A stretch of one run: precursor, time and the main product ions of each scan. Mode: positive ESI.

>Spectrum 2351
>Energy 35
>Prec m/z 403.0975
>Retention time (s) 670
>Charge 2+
m/z	intensité (%)
385.0939	100
388.3905	94
285.6575	59
340.5894	54
205.2917	35
245.2231	31
169.1277	29
386.4121	28
230.7362	22
253.1940	22
141.1541	17
368.0226	17
256.5151	15
175.0836	14
383.2970	11
235.0430	10
374.3387	10
554.2327	6

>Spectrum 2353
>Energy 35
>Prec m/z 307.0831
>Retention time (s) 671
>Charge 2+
m/z	intensité (%)
355.1189	100
130.0914	98
298.5633	84
484.1235	60
275.7233	53
269.5932	43
242.5369	29
538.1257	18
409.1395	13
356.1546	11
299.1990	10
381.0145	9
243.2349	8
485.0616	7
270.2596	5

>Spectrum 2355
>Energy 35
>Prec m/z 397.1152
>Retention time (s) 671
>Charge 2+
m/z	intensité (%)
379.0417	100
306.9679	49
365.2969	23
337.0574	21
289.0049	11
195.3762	6
355.1678	6
318.6390	5
236.1072	5
333.3564	4
305.3480	4
200.2905	4

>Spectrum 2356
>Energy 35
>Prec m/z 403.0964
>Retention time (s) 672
m/z	intensité (%)
385.1771	100
394.6897	44
343.2857	43
304.1815	42
385.9863	38
221.9616	36
337.2290	23
241.1866	20
115.0416	20
301.9742	19
387.1277	16
234.8187	15
375.8133	15
300.1123	14
216.8900	14
329.2684	13
226.0015	12
373.1404	11

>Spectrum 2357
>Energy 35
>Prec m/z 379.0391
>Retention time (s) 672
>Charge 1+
m/z	intensité (%)
310.9860	100
310.0025	34

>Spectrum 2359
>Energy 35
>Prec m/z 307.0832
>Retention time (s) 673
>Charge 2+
m/z	intensité (%)
355.0853	100
130.1562	89
298.5480	74
484.0665	59
275.6606	57
269.6468	43
242.7768	32
409.0608	14
538.2252	11
299.2130	10
356.1648	8
380.9896	6
485.1891	6

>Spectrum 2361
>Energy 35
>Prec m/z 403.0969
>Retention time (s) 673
m/z	intensité (%)
387.1332	100
385.4577	92
313.3033	58
349.0273	49
316.1848	49
374.4256	48
217.0873	44
365.3900	30
288.1613	26
251.2459	24
187.0485	23
384.3375	21
256.8585	19
357.0618	17
284.7395	15
199.0240	13
359.3469	13
252.7704	10

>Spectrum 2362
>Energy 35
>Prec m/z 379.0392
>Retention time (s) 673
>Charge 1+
m/z	intensité (%)
310.9656	100
309.9786	30

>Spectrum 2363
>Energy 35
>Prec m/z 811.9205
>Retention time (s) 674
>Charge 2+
m/z	intensité (%)
737.1376	100
680.5832	46
789.0278	25
737.9905	16
1166.4971	14
723.1635	13
681.4276	10
1165.5454	10
666.9999	10
666.2408	7
794.3774	6
1223.4564	6
1067.5310	5
1164.5435	4
728.5252	4
802.5969	4

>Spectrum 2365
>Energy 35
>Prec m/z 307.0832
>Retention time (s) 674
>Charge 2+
m/z	intensité (%)
355.1721	100
130.0636	88
298.5523	81
484.0366	56
275.6196	49
269.5771	32
242.7678	32
299.2050	14
409.0681	12
538.1970	12
356.1225	9
381.0174	6
485.1638	6
231.0359	4
270.1888	4

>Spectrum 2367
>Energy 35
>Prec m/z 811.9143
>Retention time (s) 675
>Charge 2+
m/z	intensité (%)
737.5529	100
680.6956	61
736.9235	59
788.8177	23
1166.5493	18
1165.6102	18
723.5225	15
666.9081	14
794.1550	10
679.7816	10
1223.4642	8
666.1752	8
681.4901	7
789.6269	7
1066.5533	7
722.7987	6
802.6913	6
738.5582	5

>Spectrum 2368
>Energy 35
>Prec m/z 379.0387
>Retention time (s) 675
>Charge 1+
m/z	intensité (%)
310.9701	100
309.9787	31

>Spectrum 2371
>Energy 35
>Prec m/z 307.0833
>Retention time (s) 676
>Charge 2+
m/z	intensité (%)
298.6793	100
355.1288	94
130.0454	87
484.0881	64
275.6021	44
269.6851	34
242.7237	32
538.2225	14
409.1922	13
381.0919	10
356.2038	7
485.1171	6
260.7654	4

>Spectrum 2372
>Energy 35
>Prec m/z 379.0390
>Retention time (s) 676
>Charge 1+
m/z	intensité (%)
310.9780	100
309.9731	30

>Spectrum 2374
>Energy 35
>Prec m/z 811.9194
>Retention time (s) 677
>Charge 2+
m/z	intensité (%)
737.5173	100
736.7547	50
680.9199	49
680.1720	23
788.8295	23
1165.5968	14
667.0051	12
1166.5586	12
794.1506	12
723.5248	11
1223.5139	9
666.2563	7
1067.4822	7
728.3589	6
1222.4891	6
722.7025	6
1066.4957	5
1167.5586	5

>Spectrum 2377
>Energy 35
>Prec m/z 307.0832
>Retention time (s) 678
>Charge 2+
m/z	intensité (%)
130.0605	100
355.1356	97
298.5700	82
484.0583	59
275.6855	52
242.6961	34
269.6689	33
538.0939	20
299.2070	18
409.0197	15
356.1920	9
485.0703	8
380.9962	7
131.0983	4

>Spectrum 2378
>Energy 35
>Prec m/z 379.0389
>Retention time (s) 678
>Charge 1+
m/z	intensité (%)
310.9650	100
309.9939	33

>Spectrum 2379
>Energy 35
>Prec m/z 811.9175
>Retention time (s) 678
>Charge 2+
m/z	intensité (%)
737.3430	100
680.7026	73
736.7366	57
737.9573	35
788.9755	32
1166.5271	21
723.5209	19
1165.5579	14
681.4222	12
679.8109	12
666.8370	11
1223.4658	10
794.5514	10
666.1658	7
802.5748	7
1067.5923	7
1164.5541	6
722.6797	6

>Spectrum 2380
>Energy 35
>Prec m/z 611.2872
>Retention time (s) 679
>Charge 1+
m/z	intensité (%)
450.2176	100
399.2742	85
449.2615	74
398.2415	63
579.3478	41
397.2209	38
448.1724	19
438.2600	14
196.0983	11
195.0527	11
367.2506	10
366.3021	9
436.1400	9
370.2225	8
437.1413	8
368.1588	7
369.2564	7
365.2766	6

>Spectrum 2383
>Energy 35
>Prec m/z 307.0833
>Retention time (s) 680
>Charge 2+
m/z	intensité (%)
355.0785	100
130.0880	94
298.5000	76
484.0620	56
275.6448	54
269.6346	40
242.6352	34
538.0998	16
409.0605	13
299.2100	13
485.1312	9
356.0650	9
381.0709	6
243.2616	4

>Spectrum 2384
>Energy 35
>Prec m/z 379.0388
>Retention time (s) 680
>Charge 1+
m/z	intensité (%)
311.0463	100
310.0410	38

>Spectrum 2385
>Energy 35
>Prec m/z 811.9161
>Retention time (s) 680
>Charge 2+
m/z	intensité (%)
737.2907	100
680.7220	54
736.6102	31
788.9264	26
737.9562	25
1166.4969	18
666.6534	13
1165.4910	13
794.2089	13
681.4804	13
679.9519	12
723.4887	12
728.3987	8
1164.5625	7
1066.4735	7
1067.5549	7
1223.5389	7
1222.5399	5

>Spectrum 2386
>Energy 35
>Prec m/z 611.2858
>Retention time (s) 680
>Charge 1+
m/z	intensité (%)
450.2009	100
399.2584	84
449.2578	66
398.2393	63
579.3496	43
397.2065	31
448.3054	23
195.0614	13
367.2415	11
437.1522	11
370.1785	11
196.0701	10
366.3215	9
593.3253	8
236.2174	8
438.1749	7
578.6927	7
436.0812	7

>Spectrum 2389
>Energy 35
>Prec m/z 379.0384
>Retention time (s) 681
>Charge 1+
m/z	intensité (%)
311.0146	100
309.9972	28

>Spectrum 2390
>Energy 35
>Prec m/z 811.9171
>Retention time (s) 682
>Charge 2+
m/z	intensité (%)
737.4843	100
680.9456	48
736.7045	32
788.9758	25
680.1680	20
1166.4543	15
723.5317	13
1165.5725	10
794.5029	8
667.0435	7
1223.5231	7
1164.6333	7
793.8569	6
802.6434	6
722.6250	6
1222.5724	5
1067.5013	5
666.4067	5

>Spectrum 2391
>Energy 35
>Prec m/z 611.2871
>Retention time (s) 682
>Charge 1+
m/z	intensité (%)
450.2233	100
399.2701	99
449.2521	63
398.2417	61
579.2708	41
397.2542	34
448.2487	17
438.2325	13
195.1189	11
369.2075	11
367.2274	9
196.1664	8
370.1784	8
437.1924	8
366.1877	8
436.2763	7
368.2903	6
365.3482	6

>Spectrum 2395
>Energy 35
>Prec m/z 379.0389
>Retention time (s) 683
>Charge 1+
m/z	intensité (%)
310.9716	100
309.9933	32

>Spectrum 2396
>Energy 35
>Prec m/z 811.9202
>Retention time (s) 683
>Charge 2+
m/z	intensité (%)
737.4390	100
680.9551	37
736.6531	33
788.9283	26
680.1188	22
723.5148	18
1166.5590	15
794.0574	13
1165.5262	11
667.0698	9
1223.4702	7
666.3624	5
1066.5332	5
722.5903	5
1067.4708	4
1164.3921	4
802.5162	4

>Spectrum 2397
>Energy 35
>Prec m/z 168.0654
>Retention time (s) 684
m/z	intensité (%)
150.0197	100
109.1240	19
140.0680	18
145.0231	15
123.1629	8
147.8189	7

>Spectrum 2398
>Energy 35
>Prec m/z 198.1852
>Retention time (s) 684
m/z	intensité (%)
180.0497	100
107.1037	64
93.0725	37
114.1488	33
128.1088	25
79.0928	24
163.1884	21
154.0647	15
156.1635	14
181.0276	13
152.0255	12
139.1679	10
135.0574	9
152.9221	8
91.0446	5

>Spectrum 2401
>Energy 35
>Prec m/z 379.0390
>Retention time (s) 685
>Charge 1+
m/z	intensité (%)
310.9886	100
309.9906	29

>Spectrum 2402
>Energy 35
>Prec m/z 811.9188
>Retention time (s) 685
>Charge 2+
m/z	intensité (%)
737.5876	100
736.9052	73
680.9199	45
680.1433	28
788.8273	24
1166.4521	16
723.6020	13
1165.4935	12
666.9595	12
794.1346	11
666.1500	10
1223.5811	9
722.8199	9
789.5259	9
802.5151	8
1066.4224	6
1067.4702	6
1164.4116	5

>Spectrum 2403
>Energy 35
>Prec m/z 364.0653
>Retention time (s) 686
m/z	intensité (%)
152.0798	100

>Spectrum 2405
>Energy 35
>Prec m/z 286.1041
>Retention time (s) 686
m/z	intensité (%)
124.1185	100
268.0523	14
242.0873	7
225.1797	6
243.1957	6
224.0971	6
240.2203	5
230.0842	5
244.2609	5
267.0880	4

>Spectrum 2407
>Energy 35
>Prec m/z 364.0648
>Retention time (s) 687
m/z	intensité (%)
152.0901	100

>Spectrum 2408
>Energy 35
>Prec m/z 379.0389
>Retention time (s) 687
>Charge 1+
m/z	intensité (%)
310.9759	100
309.9898	30

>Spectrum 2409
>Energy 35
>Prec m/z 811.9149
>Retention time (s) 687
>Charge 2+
m/z	intensité (%)
737.4280	100
680.9308	42
736.6464	30
680.1648	22
788.9482	20
1166.5396	15
666.7640	15
1165.5464	12
723.5765	11
794.1109	9
1223.5308	8
728.6331	6
1067.4552	6
1164.5244	6
722.8029	6
1222.5032	6
1066.4143	5

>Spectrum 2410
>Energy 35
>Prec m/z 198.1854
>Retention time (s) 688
m/z	intensité (%)
83.0343	100
97.1285	92
95.1055	60
180.2121	53
121.0579	52
111.1299	42
128.1471	37
100.0751	37
125.1226	25
154.0723	20
156.1802	16
181.0961	15
135.0824	13
85.1192	12
152.1704	9
189.2201	8
109.1223	8
110.0781	7

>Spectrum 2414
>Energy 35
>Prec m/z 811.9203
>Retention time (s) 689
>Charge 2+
m/z	intensité (%)
737.4338	100
680.5983	57
736.6252	32
789.0087	25
666.9625	12
1166.5155	12
723.5867	11
1165.5344	10
681.4572	9
722.8408	8
794.4428	8
1223.5409	7
728.4763	6
802.6777	6
1067.5045	5
793.7765	5
1164.5199	5
666.0963	5

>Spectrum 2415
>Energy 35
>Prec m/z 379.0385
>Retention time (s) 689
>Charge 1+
m/z	intensité (%)
310.9747	100
310.0060	29

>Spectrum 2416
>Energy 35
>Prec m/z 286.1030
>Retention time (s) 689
m/z	intensité (%)
124.0247	100
268.1797	11
242.0775	9
244.0338	5

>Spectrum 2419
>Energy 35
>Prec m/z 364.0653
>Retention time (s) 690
m/z	intensité (%)
152.0788	100

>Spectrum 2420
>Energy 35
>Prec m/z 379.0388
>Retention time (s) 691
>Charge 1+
m/z	intensité (%)
310.9809	100
310.0096	31

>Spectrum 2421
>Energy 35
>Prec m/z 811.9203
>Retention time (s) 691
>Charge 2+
m/z	intensité (%)
737.5163	100
736.7356	44
680.9990	43
680.2670	31
788.9678	26
1166.4841	15
1165.5439	13
794.1895	12
667.0170	11
723.5676	10
722.8174	9
1164.5697	8
728.5876	7
666.1873	7
1223.6562	7
1066.4177	6
1067.3440	5
1222.4999	4

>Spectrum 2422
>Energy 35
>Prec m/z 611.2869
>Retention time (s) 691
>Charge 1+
m/z	intensité (%)
450.3066	100
399.2700	84
398.2736	71
449.2842	60
579.3040	38
397.2823	33
448.2125	16
195.0434	13
367.2717	11
438.2249	10
196.1261	9
370.2222	9
437.1815	9
594.2410	8
366.2221	8
368.3670	7
369.1636	6
578.6083	6

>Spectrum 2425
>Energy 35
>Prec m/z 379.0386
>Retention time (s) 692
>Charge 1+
m/z	intensité (%)
310.9746	100
309.9824	31

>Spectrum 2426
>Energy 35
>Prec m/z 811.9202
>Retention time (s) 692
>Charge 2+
m/z	intensité (%)
737.5267	100
680.9869	47
736.7579	41
680.1812	19
788.8204	18
1166.4899	15
666.5351	14
723.1596	13
1165.4850	10
789.5204	9
794.3101	9
1067.4224	7
1223.6198	7
793.6702	6
728.7580	6
1222.5405	5
723.9547	4

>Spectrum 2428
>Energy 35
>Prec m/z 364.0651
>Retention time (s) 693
m/z	intensité (%)
152.1142	100
217.0368	34
232.1452	9
301.3294	6
156.0866	6
289.2799	6

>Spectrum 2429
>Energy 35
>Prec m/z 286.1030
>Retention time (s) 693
m/z	intensité (%)
124.0846	100
277.1969	37
268.1121	12
241.9712	11
257.9639	4

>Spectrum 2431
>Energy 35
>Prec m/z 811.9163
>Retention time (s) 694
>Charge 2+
m/z	intensité (%)
737.4909	100
680.9507	47
736.5847	32
680.1815	24
788.7644	20
1166.5322	19
794.1136	12
723.4484	12
1165.5366	11
666.9985	11
789.4806	7
1223.6656	7
1222.6431	6
1164.5448	6
1067.4976	6
722.7340	5
666.2550	5
1065.7274	5

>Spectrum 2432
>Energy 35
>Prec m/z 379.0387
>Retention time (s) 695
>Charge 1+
m/z	intensité (%)
310.9844	100
309.9963	30

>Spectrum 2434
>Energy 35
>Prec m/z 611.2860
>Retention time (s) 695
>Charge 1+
m/z	intensité (%)
450.2092	100
399.2324	95
449.2958	67
398.2566	64
579.1998	41
397.2220	33
448.4242	23
195.1607	14
367.1915	11
437.2137	10
366.2377	10
196.1207	9
370.1797	8
436.2681	8
438.1514	8
236.2166	7
365.2704	7
593.1550	7

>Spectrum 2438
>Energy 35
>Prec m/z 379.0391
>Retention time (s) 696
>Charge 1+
m/z	intensité (%)
310.9508	100
310.0480	34

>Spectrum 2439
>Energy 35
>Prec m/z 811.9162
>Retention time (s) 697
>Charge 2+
m/z	intensité (%)
737.1863	100
680.9506	40
680.1630	20
789.0327	19
1166.5583	14
723.2607	13
738.0318	12
1165.5457	10
666.8784	8
1223.5200	7
794.6041	6
666.2589	6
793.9371	6
1222.6396	5
1164.4971	5
1066.4832	5
1067.5266	5
802.5533	4

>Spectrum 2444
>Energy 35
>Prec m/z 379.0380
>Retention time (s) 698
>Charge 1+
m/z	intensité (%)
310.9279	100
309.9523	31

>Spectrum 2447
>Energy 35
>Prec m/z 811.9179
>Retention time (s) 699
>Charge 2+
m/z	intensité (%)
737.4720	100
736.7921	59
680.9149	46
788.8365	28
680.2076	23
1166.5693	19
666.6480	17
1165.5835	17
723.3604	16
794.1912	16
1223.5918	8
802.6520	7
728.5812	7
1067.5325	7
789.5774	7
1164.4572	6
1222.6562	5
1066.5646	5

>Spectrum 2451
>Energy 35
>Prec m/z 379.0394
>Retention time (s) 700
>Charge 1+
m/z	intensité (%)
310.9497	100
309.9769	32

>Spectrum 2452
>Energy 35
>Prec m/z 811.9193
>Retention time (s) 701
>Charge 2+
m/z	intensité (%)
737.4186	100
680.7401	50
736.7225	29
723.6010	20
788.8447	18
1166.5594	15
794.1565	13
1165.5891	11
666.7773	11
679.8781	8
666.1196	8
1164.6106	8
789.5039	8
1223.4680	7
1222.5082	6
1066.5181	5
1067.5298	5
728.2099	5

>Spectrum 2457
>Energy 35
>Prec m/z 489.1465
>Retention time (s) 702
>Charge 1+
m/z	intensité (%)
244.9443	100
471.4873	30
470.8461	25
327.1985	18
280.2389	14
384.2379	14
454.4757	13
399.0318	13
358.9065	13
339.1924	13
357.3658	12
462.9877	12
291.0889	11
231.9554	10
377.4499	9
390.1540	8
201.0351	8
452.7130	8

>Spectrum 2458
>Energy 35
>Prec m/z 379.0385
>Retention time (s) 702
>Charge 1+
m/z	intensité (%)
310.9576	100
309.9933	31

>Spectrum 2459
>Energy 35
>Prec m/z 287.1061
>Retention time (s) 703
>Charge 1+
m/z	intensité (%)
269.1584	100
225.0345	94
124.0570	80
125.0126	70
175.0964	57
241.0381	35
230.1891	34
223.1051	27
157.0457	24
270.0574	24
259.0638	16
187.0802	16
212.2578	14
215.1578	14
239.0011	13
246.1857	11
265.3066	11
213.1729	9

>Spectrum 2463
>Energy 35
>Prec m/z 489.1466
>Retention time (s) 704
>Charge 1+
m/z	intensité (%)
245.0991	100
471.1572	33
356.8950	18
263.2964	17
472.0200	15
469.5124	13
445.3354	11
399.0084	10
428.0788	10
367.0609	9
288.1666	9
427.0856	9
450.8955	8
369.0980	8
443.0328	7
452.9068	7
383.9057	6
193.1281	6

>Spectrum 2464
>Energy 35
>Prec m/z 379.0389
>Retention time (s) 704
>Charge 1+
m/z	intensité (%)
311.0400	100
310.0594	35

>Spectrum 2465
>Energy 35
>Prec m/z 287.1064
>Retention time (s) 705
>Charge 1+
m/z	intensité (%)
224.8854	100
245.9387	73
241.1592	72
269.0446	68
125.0235	67
174.9288	55
223.0422	53
277.7711	28
124.1660	27
239.0602	25
176.9929	22
187.1237	22
157.1968	21
197.0776	18
258.8884	17
213.2599	16
163.1029	16
248.1296	15

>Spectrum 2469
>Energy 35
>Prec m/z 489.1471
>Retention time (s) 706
m/z	intensité (%)
471.1033	100
477.1261	70
369.0191	60
472.0751	54
245.1711	53
258.2240	47
314.0251	35
445.0533	31
357.3107	29
227.8671	25
433.3521	25
246.1908	23
438.7653	23
328.2971	21
370.8479	21
178.1304	20
385.1225	19
262.2330	19

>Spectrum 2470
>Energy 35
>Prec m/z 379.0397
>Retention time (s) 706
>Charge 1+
m/z	intensité (%)
310.9521	100
310.0627	37

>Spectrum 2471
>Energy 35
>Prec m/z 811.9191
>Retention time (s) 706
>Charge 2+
m/z	intensité (%)
737.4379	100
680.5467	60
736.6873	32
788.8495	19
1166.4753	13
1165.4944	12
723.5079	12
681.4337	11
666.7007	9
789.5281	8
1067.4418	8
794.4893	8
1164.4078	7
722.7297	6
793.8360	6
1223.4976	6
1066.4648	5
1222.5863	5

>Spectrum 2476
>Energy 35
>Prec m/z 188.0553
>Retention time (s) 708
m/z	intensité (%)
170.0485	100

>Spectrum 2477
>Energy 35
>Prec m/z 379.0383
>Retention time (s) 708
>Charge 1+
m/z	intensité (%)
310.9303	100
309.9117	29

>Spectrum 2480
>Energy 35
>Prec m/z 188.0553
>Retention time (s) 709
m/z	intensité (%)
170.0294	100

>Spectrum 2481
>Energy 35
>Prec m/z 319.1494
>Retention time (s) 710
m/z	intensité (%)
132.1709	100
157.0956	6

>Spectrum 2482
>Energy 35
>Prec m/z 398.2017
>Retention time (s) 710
m/z	intensité (%)
251.1456	100
380.0957	74
223.1934	39
366.2062	31
236.0076	28
362.3022	24
360.2920	18
310.0446	18
367.2446	17
253.0098	17
147.0311	15
316.6670	14
381.3175	11
349.2881	11
352.8679	10
179.0875	10
331.9277	9
236.9612	8

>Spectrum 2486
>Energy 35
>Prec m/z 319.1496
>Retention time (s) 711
m/z	intensité (%)
132.0941	100

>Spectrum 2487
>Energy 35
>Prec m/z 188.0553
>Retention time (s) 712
m/z	intensité (%)
170.0619	100

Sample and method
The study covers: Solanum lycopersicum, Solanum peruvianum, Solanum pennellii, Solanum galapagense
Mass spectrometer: LTQ-FT (Thermo Fisher Scientific)
This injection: cultivar: LA1408; organism: Solanum galapagense; tissue: fruit
Project: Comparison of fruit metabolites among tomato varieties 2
